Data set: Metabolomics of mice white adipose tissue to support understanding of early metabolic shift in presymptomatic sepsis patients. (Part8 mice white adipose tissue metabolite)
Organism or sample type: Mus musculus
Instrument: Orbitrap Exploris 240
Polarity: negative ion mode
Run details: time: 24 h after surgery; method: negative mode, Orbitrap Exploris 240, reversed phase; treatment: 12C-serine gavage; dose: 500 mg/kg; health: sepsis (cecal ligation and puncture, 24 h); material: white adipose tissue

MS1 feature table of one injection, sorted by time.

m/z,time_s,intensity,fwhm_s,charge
541.824,478,4.3e4,57,-
278.890,478,3.9e4,17,-
256.920,478,3.4e4,18,-
405.849,478,2.9e4,5,-
328.904,479,8.8e4,73,-
223.901,479,8.6e4,15,-
470.838,479,8.2e4,80,-
180.067,479,7.6e4,3,-
688.753,479,6.5e4,69,-
327.906,479,4.2e4,57,-
127.942,479,3.9e4,32,-
406.862,479,3.0e4,28,-
488.808,479,2.6e4,13,-
473.996,480,4.1e4,6,-
320.834,480,4.0e4,26,-
288.937,480,3.6e4,5,-
435.206,480,6.7e4,3,-
294.954,480,5.0e4,33,-
342.854,480,4.0e4,39,-
248.922,480,3.4e4,40,-
306.908,480,2.6e4,10,-
165.844,481,4.6e4,9,-
690.749,481,4.3e4,56,-
591.761,481,3.2e4,4,-
432.182,481,2.7e4,7,-
147.935,481,2.6e4,3,-
195.139,482,9.7e4,3,-
179.903,482,3.5e4,11,-
556.792,482,2.8e4,7,-
266.896,482,4.0e4,30,-
214.926,482,3.4e4,43,-
147.942,482,3.4e4,34,-
518.831,482,3.2e4,12,-
557.813,482,2.8e4,13,-
192.890,482,2.8e4,5,-
472.812,482,2.7e4,16,-
271.929,483,8.6e4,64,-
194.082,483,8.2e4,3,-
411.881,483,6.7e4,79,-
373.953,483,5.5e4,3,-
214.880,483,3.9e4,49,-
270.971,483,3.1e4,14,-
582.881,483,3.1e4,10,-
121.923,483,3.0e4,5,-
159.008,483,2.9e4,10,-
402.851,484,3.0e4,5,-
152.978,484,2.6e4,5,-
355.849,485,3.5e4,10,-
524.849,486,9.8e4,62,-
435.206,486,6.2e4,3,-
519.778,486,3.4e4,5,-
475.780,486,2.7e4,9,-
601.323,486,8.0e4,3,-
487.994,486,3.5e4,3,-
248.922,486,2.9e4,5,-
382.012,487,1.2e5,3,-
362.049,487,1.1e5,3,-
369.986,487,8.2e4,3,-
336.007,487,7.8e4,3,-
371.983,487,6.3e4,3,-
404.114,487,5.5e4,3,-
117.000,487,4.2e4,42,-
130.940,487,2.6e4,7,-
227.165,488,1.4e5,3,-
394.085,488,8.0e4,3,-
426.103,488,2.9e4,5,-
126.905,488,2.8e4,10,-
141.868,488,2.7e4,8,-
457.311,488,1.4e5,2,-
622.761,488,6.5e4,70,-
348.839,488,4.2e4,57,-
347.841,488,3.1e4,10,-
131.944,488,3.0e4,11,-
384.874,488,2.9e4,13,-
388.889,489,2.6e4,26,-
473.836,490,8.4e4,76,-
436.132,490,4.3e4,51,-
408.843,490,3.1e4,5,-
511.828,490,5.2e4,47,-
667.704,490,3.3e4,9,-
75.009,490,3.0e4,5,-
192.929,491,1.3e5,86,-
327.831,491,4.8e4,49,-
223.951,491,3.4e4,12,-
417.849,491,3.2e4,13,-
130.984,491,3.0e4,26,-
474.192,491,2.7e4,4,-
223.901,492,1.2e5,14,-
371.901,492,8.7e4,76,-
247.902,492,8.3e4,56,-
222.950,492,7.9e4,35,-
496.790,492,4.5e4,41,-
398.887,492,3.9e4,30,-
157.863,492,3.7e4,13,-
216.870,492,3.5e4,12,-
538.802,492,3.3e4,7,-
386.859,492,3.2e4,8,-
181.907,492,2.7e4,6,-
262.858,492,2.6e4,7,-
275.906,492,8.2e4,71,-
